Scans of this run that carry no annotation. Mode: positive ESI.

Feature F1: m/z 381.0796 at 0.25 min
STRONG [above 20% of base peak]: 134.032 136.048 140.068 154.059 250.080 381.080. WEAK [below 20%]: 169.987 185.960 196.878 252.168.

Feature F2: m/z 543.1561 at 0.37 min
STRONG [above 20% of base peak]: 159.028. WEAK [below 20%]: 174.039 275.075 291.070.

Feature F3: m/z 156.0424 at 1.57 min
STRONG [above 20% of base peak]: 72.937 90.948 113.964 131.974 156.042. WEAK [below 20%]: 74.097 108.958 115.964 130.063 132.976.

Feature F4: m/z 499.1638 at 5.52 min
STRONG [above 20% of base peak]: 98.976 143.002 161.012 185.012 251.059 471.169 499.165. WEAK [below 20%]: 116.986 124.991 453.157.

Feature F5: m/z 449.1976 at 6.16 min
STRONG [above 20% of base peak]: 85.029 154.942 172.952 228.979 449.199. WEAK [below 20%]: 122.950 136.932 190.963 210.968 431.191.

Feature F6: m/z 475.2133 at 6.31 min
STRONG [above 20% of base peak]: 154.942 172.953 210.969 228.980 475.213. WEAK [below 20%]: 190.963 321.210 339.221 451.215 457.204.

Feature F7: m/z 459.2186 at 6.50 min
STRONG [above 20% of base peak]: 154.942 172.953 190.963 441.208 459.219. WEAK [below 20%]: 85.061 136.931 210.968 246.213.

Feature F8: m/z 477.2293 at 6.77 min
STRONG [above 20% of base peak]: 154.942 172.953 190.963 210.969 228.979 477.228. WEAK [below 20%]: 50.974 53.069 136.932 233.241.

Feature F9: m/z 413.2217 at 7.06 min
STRONG [above 20% of base peak]: 293.180 311.189. WEAK [below 20%]: 56.965 86.096 101.139 137.948 312.193 329.200 367.216.

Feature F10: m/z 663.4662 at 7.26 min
STRONG [above 20% of base peak]: 184.074 663.466. WEAK [below 20%]: 76.024 138.137 160.982 229.047 289.946 313.070 528.360.

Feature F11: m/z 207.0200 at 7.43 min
STRONG [above 20% of base peak]: 115.964 133.975. WEAK [below 20%]: 84.960 116.972 156.991 165.991 184.002.

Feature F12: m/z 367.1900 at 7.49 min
STRONG [above 20% of base peak]: 116.972 116.985 145.015 158.995 173.011 174.990 177.006 189.006 303.147 321.157.

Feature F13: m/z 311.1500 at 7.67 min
STRONG [above 20% of base peak]: 131.000 170.995 174.990 185.011 189.006 203.021. WEAK [below 20%]: 167.037 199.027 209.084 309.136.

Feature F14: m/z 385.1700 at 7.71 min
STRONG [above 20% of base peak]: 140.984 170.995 174.990 184.074 185.011 189.006 209.011 211.026 264.269 385.169.

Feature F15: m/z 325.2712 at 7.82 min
STRONG [above 20% of base peak]: 325.271. WEAK [below 20%]: 62.060 91.929 116.972 149.948 184.888 233.900 238.878 244.835 261.895.

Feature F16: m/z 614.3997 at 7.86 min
STRONG [above 20% of base peak]: 334.159. WEAK [below 20%]: 55.935 72.937 90.948 275.073 277.090 278.097 291.104 332.144 335.164.

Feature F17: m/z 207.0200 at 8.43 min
STRONG [above 20% of base peak]: 115.964 133.975. WEAK [below 20%]: 116.972 156.991 165.991 184.002.

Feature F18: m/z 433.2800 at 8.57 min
STRONG [above 20% of base peak]: 216.141 231.149 375.207 377.223 433.286. WEAK [below 20%]: 144.927 188.107 229.892 386.740 415.880.

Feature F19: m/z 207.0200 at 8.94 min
STRONG [above 20% of base peak]: 115.964 133.975. WEAK [below 20%]: 113.964 116.972 156.991 165.991 184.002.

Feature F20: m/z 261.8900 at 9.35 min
STRONG [above 20% of base peak]: 58.066 131.143 186.190.

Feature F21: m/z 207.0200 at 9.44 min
STRONG [above 20% of base peak]: 115.964 133.975. WEAK [below 20%]: 113.964 116.972 156.991 165.114 165.991 184.002.

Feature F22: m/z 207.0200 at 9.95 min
STRONG [above 20% of base peak]: 115.964 133.975. WEAK [below 20%]: 116.972 156.991 165.114 165.991 184.002.

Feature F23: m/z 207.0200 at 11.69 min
STRONG [above 20% of base peak]: 115.964 133.975. WEAK [below 20%]: 116.972 124.087 148.087 156.991 165.114 165.991 184.002.

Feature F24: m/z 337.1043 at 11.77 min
STRONG [above 20% of base peak]: 64.978 204.889 218.868 308.901 337.105. WEAK [below 20%]: 51.940 90.977 158.964 200.952 309.900.

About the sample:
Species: Mus musculus
MS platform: Q Exactive
Run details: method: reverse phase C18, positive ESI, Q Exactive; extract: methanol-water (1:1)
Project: ABX 3D Mouse Plates 1-16
Tags: 3DMouse
Accession: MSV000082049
